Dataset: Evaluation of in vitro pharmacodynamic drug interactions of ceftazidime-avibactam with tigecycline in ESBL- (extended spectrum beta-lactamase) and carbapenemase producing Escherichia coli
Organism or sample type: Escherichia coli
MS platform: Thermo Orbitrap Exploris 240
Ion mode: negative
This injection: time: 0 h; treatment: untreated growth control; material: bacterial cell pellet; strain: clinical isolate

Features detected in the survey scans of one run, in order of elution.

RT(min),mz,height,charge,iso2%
7.52,368.038,1.1e5,-,-
7.52,262.017,1.1e5,-,-
7.52,72.943,1.0e5,-,-
7.52,317.953,9.8e4,-,-
7.52,276.057,9.3e4,-,-
7.52,323.949,9.2e4,-,-
7.52,96.970,9.1e4,-,-
7.52,282.030,8.6e4,-,-
7.52,246.043,7.7e4,-,-
7.53,169.060,1.7e5,-,-
7.53,321.951,1.6e5,-,-
7.54,94.925,9.9e5,-,-
7.54,133.052,8.8e5,-,-
7.54,318.952,1.3e5,-,-
7.54,154.061,1.1e5,-,-
7.54,130.957,7.3e4,-,-
7.55,185.057,3.4e5,-,-
7.55,199.046,2.7e5,-,-
7.55,231.072,1.9e5,-,-
7.55,164.012,1.0e5,-,-
7.55,186.083,9.8e4,-,-
7.55,275.987,7.8e4,-,-
7.56,128.892,1.8e6,-,-
7.56,221.958,9.6e4,-,-
7.56,277.119,9.4e4,-,-
7.57,250.945,1.2e5,-,-
7.57,217.049,7.7e4,-,-
7.58,61.018,1.3e6,-,-
7.59,117.019,1.6e6,-,-
7.59,146.867,1.9e5,-,-
7.61,89.024,6.6e5,-,-
7.61,156.043,2.2e5,-,-
7.61,292.946,8.3e4,-,-
7.62,167.835,1.2e6,-,-
7.63,162.839,2.3e6,-,-
7.63,159.906,5.5e5,-,-
7.63,224.040,4.8e5,-,-
7.63,154.058,3.8e5,-,-
7.63,223.044,1.4e5,-,-
7.63,302.018,1.2e5,-,-
7.64,132.868,4.8e5,-,-
7.65,212.929,7.1e4,-,-
7.66,249.127,2.0e5,-,-
7.67,61.018,1.8e6,-,-
7.67,167.835,1.5e6,-,-
7.68,176.826,7.3e5,-,-
7.68,166.836,6.9e5,1,51
7.68,173.831,4.6e5,1,-
7.68,180.088,3.6e5,1,-
7.68,146.046,1.9e5,-,-
7.68,217.020,1.2e5,-,-
7.68,133.052,9.1e4,-,-
7.69,159.906,1.2e6,1,-
7.69,257.819,8.6e5,-,-
7.69,255.822,8.1e5,-,-
7.69,132.868,6.5e5,-,-
7.69,156.991,3.1e5,-,-
7.69,158.847,2.5e5,-,-
7.69,203.023,2.0e5,-,-
7.69,219.846,1.7e5,-,-
7.69,206.975,1.6e5,1,-
7.69,169.834,1.1e5,-,-
7.69,123.902,8.1e4,-,-
7.70,186.925,4.1e5,-,-
7.70,259.816,3.2e5,-,-
7.70,136.863,1.7e5,-,-
7.70,235.974,1.5e5,-,-
7.70,221.843,1.1e5,-,-
7.70,234.976,9.3e4,-,-
7.70,178.823,8.7e4,-,-
7.70,261.892,7.9e4,-,-
7.71,141.017,1.1e6,1,-
7.71,179.956,2.6e5,1,38
7.71,191.859,7.5e4,-,-
7.72,60.017,2.2e6,-,-
7.72,159.906,1.3e6,-,-
7.72,217.003,7.8e5,1,-
7.72,194.906,2.1e5,-,-
7.72,500.658,1.3e5,2,-
7.72,182.925,7.6e4,-,-
7.73,166.837,5.0e5,-,-
7.73,170.829,1.1e5,-,-
7.74,224.040,1.4e5,-,-
7.74,161.903,1.1e5,-,-
7.74,189.862,1.0e5,-,-
7.76,275.982,8.5e4,-,-
7.76,157.912,7.9e4,-,-
7.77,61.018,1.6e6,-,-
7.77,300.968,1.5e5,-,-
7.77,278.975,1.5e5,-,-
7.77,311.912,1.4e5,-,-
7.77,234.931,1.1e5,-,-
7.78,276.978,3.2e5,-,-
7.78,133.052,2.6e5,-,-
7.78,257.925,1.1e5,-,-
7.78,199.073,7.8e4,-,-
7.78,221.958,7.4e4,-,-
7.78,174.840,7.4e4,-,-
7.78,248.977,7.3e4,-,-
7.79,132.887,8.7e5,-,-
